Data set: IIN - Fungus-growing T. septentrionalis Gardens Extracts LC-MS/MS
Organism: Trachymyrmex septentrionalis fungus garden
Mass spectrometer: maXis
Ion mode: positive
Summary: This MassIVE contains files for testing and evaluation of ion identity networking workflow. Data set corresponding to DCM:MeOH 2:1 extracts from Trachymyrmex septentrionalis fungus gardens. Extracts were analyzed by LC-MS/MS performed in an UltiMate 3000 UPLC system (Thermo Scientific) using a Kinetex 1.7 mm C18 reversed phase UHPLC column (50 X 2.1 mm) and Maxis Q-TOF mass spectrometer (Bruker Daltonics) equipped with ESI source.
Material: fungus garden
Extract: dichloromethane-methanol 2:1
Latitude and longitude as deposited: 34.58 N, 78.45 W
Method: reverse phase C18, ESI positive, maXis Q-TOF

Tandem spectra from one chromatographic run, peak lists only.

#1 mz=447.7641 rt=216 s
strong (>30%): 99.0444 136.9408 140.0675 161.0644 167.1294 177.1087 178.1048 206.9278 221.1446 285.9521 428.1352
medium (5-30%): 225.0059 240.1671 277.3162 300.9728 318.0146 352.9778 366.0602 389.0259

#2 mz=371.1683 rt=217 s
strong (>30%): 371.1671
medium (5-30%): 100.9720 120.9756 178.8859 182.1586 187.9503 194.9915 209.9841 220.0832 221.0587 229.9782 237.8852 246.9211 249.0598 255.1445 279.9724 280.9827 285.1140 293.1706 313.2021 313.2614 324.1099 342.2331

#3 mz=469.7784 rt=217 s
strong (>30%): 133.0846 177.1100
medium (5-30%): 133.0566 135.0885 152.0242 188.1022 199.0922 221.1404 239.1481 241.1072 263.1424 265.1622 278.8831 305.1317 307.0979 312.0242 312.9699 323.7709 339.1388 352.9995 375.2065 393.2051 408.9968 410.1672

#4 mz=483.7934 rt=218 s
strong (>30%): 133.0894 221.1400 231.0815 271.0337 279.9246 302.0182 321.9904 399.0553 423.1096 459.9914 461.2562
medium (5-30%): 159.1310 257.0002 285.1031 293.0872 374.9676

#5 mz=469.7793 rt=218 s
strong (>30%): 115.0700 117.0870 133.0876 177.1062 178.1055 188.1036 221.1382 239.1592 240.9138 241.9014 243.1236 265.1633 275.1387 275.1628 276.1525 285.1059 293.1260 295.1673 305.1663 371.1533 375.2120 410.9027 414.8255 424.1814 435.0925 436.2258 447.2379
medium (5-30%): 183.1666 332.1561 402.0376 429.1363 447.7376

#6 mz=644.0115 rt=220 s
strong (>30%): 582.0059 602.0229 644.0073
medium (5-30%): 188.9169 269.0146 298.8753 331.9452 332.2108 373.9561 398.9476 416.0208 428.9812 433.0222 437.9802 485.9490 501.9792 518.0065 518.9588 535.9452 537.2007 540.0278 581.9537 583.0212 597.9724 601.8596 603.0267 604.0172 604.3065 616.9763 618.0387 619.0862 619.9884 621.3614 639.9466 639.9917 641.3874

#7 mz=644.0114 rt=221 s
strong (>30%): 602.0261 644.0035
medium (5-30%): 135.9908 209.9292 234.8320 339.2325 341.2449 373.9379 402.9732 427.0039 432.1522 437.1541 437.9771 457.0333 477.9905 478.7177 479.9899 487.1712 487.7197 518.0137 519.9995 523.2385 538.0018 541.9977 562.0069 562.0484 563.0026 563.9603 575.9454 583.3548 602.3324 602.9959 603.0332 605.9348 638.9719 640.9951

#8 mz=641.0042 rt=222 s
strong (>30%): 518.0164 602.0178
medium (5-30%): 177.1101 214.0455 218.8625 254.0871 257.1285 265.1066 290.8610 300.9820 339.0724 339.1386 340.8511 399.9751 414.9651 415.9658 417.0098 425.1540 436.8181 453.9841 455.9853 472.4212 479.0845 497.9834 502.8686 539.9954 540.0339 544.5316 545.0316 549.7496 581.0243 582.0109 603.0457 637.9710

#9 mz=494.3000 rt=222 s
strong (>30%): 102.0673 133.0862 177.1140
medium (5-30%): 124.0810 135.0809 176.1021 178.1166 195.9618 221.1044 241.1495 281.9251 283.1673 304.9745 347.1703 350.9714 356.2370 366.9978 373.2433 374.8828 377.0981 389.1703 407.0582 414.6856 416.2163 426.2736 435.2274 436.8599 491.2596
weak (<5%): 247.7740 250.9704

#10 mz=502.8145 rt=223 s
strong (>30%): 133.0849
medium (5-30%): 117.0896 162.0992 166.0913 168.1048 177.1105 237.0170 253.1696 261.1216 269.0185 300.0288 320.0222 335.8176 338.8669 347.9869 353.2185 359.8816 367.0130 372.1530 375.1943 391.2354 412.8983 435.1635 437.2418 443.0990 463.2470
weak (<5%): 176.8962

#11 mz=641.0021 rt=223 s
strong (>30%): 602.0204
medium (5-30%): 177.1053 185.0842 201.0401 310.9879 376.8431 435.9681 440.7428 519.0025 538.0051 562.0217 582.0274 603.0083 622.1653
weak (<5%): 466.0445 517.9985 542.0215 580.6657 619.9681

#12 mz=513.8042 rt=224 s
strong (>30%): 111.0878 133.0850 177.1121
medium (5-30%): 133.0671 144.0719 146.1020 162.9793 166.0848 236.0310 239.1554 250.9461 283.1774 288.1519 309.1891 365.9804 378.9923 383.9981 399.0266 413.1017 415.2799 419.2341 437.9696 451.1025 455.3011 463.8655 473.0387 491.2863 494.2649 509.2977

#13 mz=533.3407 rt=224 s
strong (>30%): 133.0856 144.0732 177.1115 265.1616
medium (5-30%): 131.0686 133.1224 135.1022 144.0311 176.8449 199.1209 219.1246 228.0174 239.1438 248.9493 253.9676 283.1740 296.2035 326.2212 327.1943 352.9666 391.9713 397.2448 435.2218 436.1911 448.2125 479.2665 490.8707 514.2792 522.7982 524.5905 527.3035 531.2648

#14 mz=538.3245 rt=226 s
strong (>30%): 133.0843
medium (5-30%): 102.0685 124.0767 125.0899 142.0900 144.0781 164.1020 166.0900 175.0019 177.1146 195.0552 199.1194 214.9590 219.1156 221.1447 222.1418 239.1625 246.0662 254.7944 263.1179 286.9673 359.1386 364.9617 401.0257 404.1415 413.2617 419.2070 421.1564 438.8702 446.0321 470.0120 519.0920 535.2963 535.7845 536.6230 536.7783

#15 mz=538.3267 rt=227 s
strong (>30%): 133.0847 177.1121
medium (5-30%): 102.0706 111.0668 115.0735 117.0892 124.0791 130.9463 144.0581 146.0837 154.0874 159.1019 239.1464 251.1612 276.8243 286.9292 295.9991 309.1958 317.1127 323.1953 329.0316 329.0677 330.9677 331.2185 332.1717 332.3849 368.9612 381.2647 389.0315 416.9868 428.9682 466.2195 469.0012 535.2933 535.7863 536.2976

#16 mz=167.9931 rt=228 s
strong (>30%): 135.0124 136.0196 167.9932
medium (5-30%): 109.0131 110.0176 124.0197 125.0254 134.0064 137.0167
weak (<5%): 126.0211 154.0725 161.9888

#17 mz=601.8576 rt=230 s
strong (>30%): 133.0886 175.1005 177.1105 558.0228
medium (5-30%): 139.0780 144.0768 157.0934 159.0968 166.0796 178.1141 222.1457 224.9642 240.1109 250.9606 261.1350 264.8850 265.1634 266.1624 283.1809 287.1422 326.2147 375.1998 392.8429 403.7713 452.7387 477.9774 481.2210 518.1356 523.2675 526.2857 567.3987 574.2052

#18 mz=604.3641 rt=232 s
strong (>30%): 133.0853 177.1105
medium (5-30%): 103.0414 124.0792 131.0727 133.0581 136.0775 146.0895 156.8883 166.0888 168.1005 175.0903 178.1112 188.1001 199.0492 203.1282 221.1409 266.1689 283.1689 299.1124 354.8660 357.8024 358.0293 376.1628 405.2402 439.1350 458.9156 460.2125 468.9162 502.3021 525.2894 526.1121 579.3372 580.4615 601.3327 601.8182

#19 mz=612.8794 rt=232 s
strong (>30%): 133.0853 177.1112
medium (5-30%): 117.0884 131.0745 133.0570 135.0971 146.1159 170.8555 221.1467 223.1532 240.0529 261.1420 265.1587 278.1600 283.0598 283.1791 284.1770 299.1429 321.1994 327.1935 331.2308 353.2212 365.2202 375.2136 414.1064 453.8205 458.3055 478.9155 508.9036 541.3042 563.0401 573.3979 579.3044

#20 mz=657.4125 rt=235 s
strong (>30%): 133.0833 177.1112
medium (5-30%): 131.0300 135.0900 175.0937 178.1064 190.1171 199.1008 219.1127 221.1422 232.1265 245.1355 267.1020 268.8110 290.9233 406.9359 426.9907 435.1622 454.9036 512.0798 529.1235 538.6292 540.9193 551.3190 564.1411 594.9867 612.2196 614.3812 642.5717
weak (<5%): 355.0402 650.0755

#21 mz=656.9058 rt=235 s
strong (>30%): 133.0844 155.0973 177.1108
medium (5-30%): 117.0912 124.0801 134.0760 188.1070 210.1037 221.1359 222.1413 222.7721 255.9171 268.8636 309.2117 310.2042 338.8671 340.0062 360.9554 390.8276 415.8346 419.2346 436.2168 442.2932 445.0173 463.1310 464.7789 465.1966 479.2439 484.0481 536.5895 540.0295 577.0104 602.0270 611.0542 640.9902 649.1942

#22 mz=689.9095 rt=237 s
strong (>30%): 133.0835 177.1077 179.0974 188.1012 622.0233 689.8994
medium (5-30%): 99.9863 144.0847 149.0018 199.1258 201.1629 221.1257 243.1539 265.1617 283.1699 406.7107 426.9501 450.7116 457.9736 470.1172 495.2183 506.3889 520.0305 529.3104 541.0145 567.2994 572.9054 574.0110 602.0155 603.0255 639.9462 640.9939 647.9803 666.9920 679.9888 688.3243

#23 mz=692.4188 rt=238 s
strong (>30%): 133.0844 177.1095
medium (5-30%): 117.0899 124.0747 144.0063 146.0939 178.1168 188.1046 221.1075 222.1365 223.0957 239.1271 298.0217 304.8220 310.1850 315.0708 342.2385 389.7487 390.9397 441.0193 489.0083 493.7591 519.0914 534.4713 560.0089 567.2859 572.6844 598.2960 622.0380 636.9818 648.9359 659.3644 660.2021 673.9401 685.0760 689.3735

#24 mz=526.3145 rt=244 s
strong (>30%): 133.0832
medium (5-30%): 102.0694 135.0973 177.0439 177.1190 179.1064 188.9116 238.0358 240.1493 243.1140 262.1201 266.1656 295.0237 303.1061 315.0832 342.9254 371.2218 379.4529 406.2272 418.9865 437.2409 439.1909 446.0722 450.9363

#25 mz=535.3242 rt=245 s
strong (>30%): 124.0804 133.0816 177.1112
medium (5-30%): 97.0661 111.0724 131.0746 146.0916 167.1089 175.0921 228.0665 237.1284 239.1512 262.1189 269.1040 305.9216 309.1846 313.1987 325.0583 358.1768 365.0880 366.1588 374.9982 375.2146 396.8753 400.8183 402.8558 415.2274 434.1009 436.8248 461.4856 472.1939 479.0251 499.0956 515.2548 519.9301 523.2698

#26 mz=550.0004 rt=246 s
strong (>30%): 124.0781 133.0860
medium (5-30%): 115.0591 117.0493 134.0905 146.0918 177.1147 177.1764 178.1148 193.0042 195.9841 205.0135 220.9029 221.1300 222.1376 223.1093 231.0878 231.1534 241.1594 260.8283 263.1478 327.0045 327.2025 341.0249 349.1908 353.2116 385.1242 411.0610 412.9121 431.9750 446.1795 481.2560 490.2478 506.3003 548.0714

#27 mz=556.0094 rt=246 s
strong (>30%): 133.0850
medium (5-30%): 144.0746 175.1041 177.1111 178.1177 190.1293 207.0331 215.1232 223.0322 263.0247 265.1544 269.9551 305.1598 309.1998 313.1997 339.6770 340.9334 341.2332 358.6597 368.2080 375.2103 393.2097 398.8490 398.9814 419.2224 453.1249 481.2658 492.0023 495.1584 524.2633 525.2817 533.1158

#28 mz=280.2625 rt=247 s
strong (>30%): 119.0835 145.1015 149.0242 159.0205 175.0355 182.1853 191.0831 201.0444 207.1713 209.0915 223.0457 223.9315 263.2130 263.9187
medium (5-30%): 159.0038 257.0851

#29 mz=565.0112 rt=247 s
strong (>30%): 133.0838 177.1147
medium (5-30%): 111.0731 131.0679 134.0897 144.0753 155.0976 159.1009 166.0889 176.0981 210.8683 219.1152 221.1351 224.0573 226.9878 256.9061 265.1683 294.8092 309.0214 312.0694 324.8991 335.1438 342.0289 350.0475 379.0101 391.1955 398.2646 403.2106 408.7654 438.9995 444.9434 446.9963 455.9760 457.2358 525.2515 543.2512

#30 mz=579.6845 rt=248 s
strong (>30%): 133.0851 177.1135 221.1379
medium (5-30%): 102.0687 120.0761 124.0789 131.0749 134.0869 144.0713 170.0243 172.9941 178.1200 188.1054 191.0878 205.0207 208.1544 213.1183 219.0546 239.1512 249.0327 259.0717 305.1724 309.1579 381.2020 381.9698 409.2196 458.1701 466.4897 475.5494 512.9947 513.7664 522.2903 539.9935 544.9420 557.0788 569.3017

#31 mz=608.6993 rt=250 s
strong (>30%): 133.0846
medium (5-30%): 117.0920 133.1129 158.9133 175.0954 177.1106 179.0701 199.0980 201.1495 218.1006 219.1273 220.9350 243.1488 309.2033 331.1776 367.0048 426.9745 435.3580 440.9924 481.2919 482.9812 488.8249 523.2808 602.3162 607.0049
weak (<5%): 305.1596 500.7864 504.9976 511.0852 529.2833 563.1693

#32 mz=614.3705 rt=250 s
strong (>30%): 133.0825 177.1128
medium (5-30%): 102.0654 131.0668 188.1036 235.0238 243.1131 305.1566 325.1358 329.1562 330.8630 332.1768 345.9358 347.7148 349.1853 351.1968 361.9814 371.2257 375.1976 431.2428 437.2427 441.1177 450.7764 461.0180 464.9614 497.0721 507.2834 520.0136 530.9745 533.2992 535.1151 551.3090 574.2536 602.2838

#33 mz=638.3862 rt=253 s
strong (>30%): 133.0820 562.0125 602.0237
medium (5-30%): 118.0983 168.1047 176.1083 178.1113 219.0853 265.1583 268.1791 304.9200 318.9805 352.9446 370.1341 373.2289 376.8303 394.2045 402.7347 407.9502 412.6725 426.8897 440.9887 448.9257 508.7090 518.7567 531.9437 540.0276 558.0094 579.1962 580.9171 582.0269 601.9152 603.0267 604.0252 617.9789 635.8227

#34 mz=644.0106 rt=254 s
strong (>30%): 602.0243 644.0023
medium (5-30%): 111.1069 124.0780 125.9904 133.0858 155.0501 177.1362 203.1328 204.9719 226.0853 275.1262 278.9785 300.9940 310.9822 350.0091 381.1465 393.1970 409.9894 417.9577 427.2210 435.9896 437.2400 441.0084 456.0005 511.0514 518.0105 542.0029 542.1861 550.1396 599.2048 600.9155 601.9285 619.9758 622.1089 638.0133

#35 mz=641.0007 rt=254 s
strong (>30%): 175.0955 221.1374 602.0127 603.0275 604.0170
medium (5-30%): 103.0696 125.0682 135.0159 177.1115 188.1028 219.1362 259.0961 268.1340 280.9703 283.1439 327.1603 346.2225 357.0809 384.9873 399.1266 438.7864 459.9667 464.2635 464.9949 479.0961 512.0547 519.0151 524.1239 537.8989 538.0062 545.6761 555.9435 562.0159 569.3232 628.5132 637.9590

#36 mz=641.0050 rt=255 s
strong (>30%): 602.0258
medium (5-30%): 133.0693 177.1122 199.1253 258.9991 277.1004 310.9845 326.3344 328.9703 357.1546 366.1407 375.2838 437.0020 450.9044 456.0121 462.9232 494.9604 517.0246 534.0463 570.9330 582.0286 585.0234 598.9497 603.0358 604.0146 622.0315 637.9731 639.3290
weak (<5%): 271.9452 316.9719 438.2454 443.1674 471.1998 500.9247 520.1475

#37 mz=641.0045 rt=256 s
strong (>30%): 602.0246 603.0268
medium (5-30%): 131.0670 199.1265 208.1410 224.1404 225.0411 244.9859 277.0053 287.9306 311.1830 325.1383 327.1212 335.0354 346.0118 354.0143 374.9959 393.2133 422.1310 422.9516 425.1390 428.1281 429.2058 481.9409 512.7479 538.0007 563.0062 582.0156 593.7750 601.9008 602.0836 602.7242 603.1791 604.0217 625.8309 637.9655

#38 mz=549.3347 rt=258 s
strong (>30%): 133.0845
medium (5-30%): 112.9258 134.0883 143.0691 144.0748 159.0978 167.9108 177.1134 182.0597 186.8759 201.1115 203.1282 213.1117 218.0924 221.1371 233.0647 234.9371 284.1303 375.2169 382.8025 387.3872 389.0020 391.1846 412.9893 414.2665 481.0135 485.9659 495.0059 525.2945 529.3051

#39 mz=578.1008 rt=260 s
strong (>30%): 133.0846 177.1101
medium (5-30%): 102.0678 111.0716 124.0797 131.0718 134.0871 157.0865 172.0391 194.1334 196.9007 199.1249 210.1073 218.0998 243.1468 251.0383 261.1255 262.1199 263.1662 283.1779 287.1075 295.0517 309.1605 314.1381 350.1752 368.1645 371.2154 375.1875 420.6812 456.1419 458.7866 497.2690 530.9732 534.2289 561.0114 562.9498

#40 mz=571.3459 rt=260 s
strong (>30%): 133.0853 177.1100
medium (5-30%): 131.0729 134.0861 144.0734 155.0967 160.9926 168.8548 188.1001 194.9619 196.0881 214.0468 233.0752 240.1618 262.1289 267.9874 283.1730 287.1471 295.0158 298.1568 305.1426 307.1006 321.1127 340.9172 393.2118 420.2202 440.9567 456.1766 469.0578 477.9843 479.2235 480.1894 509.2418 513.1372 524.9614 526.7332
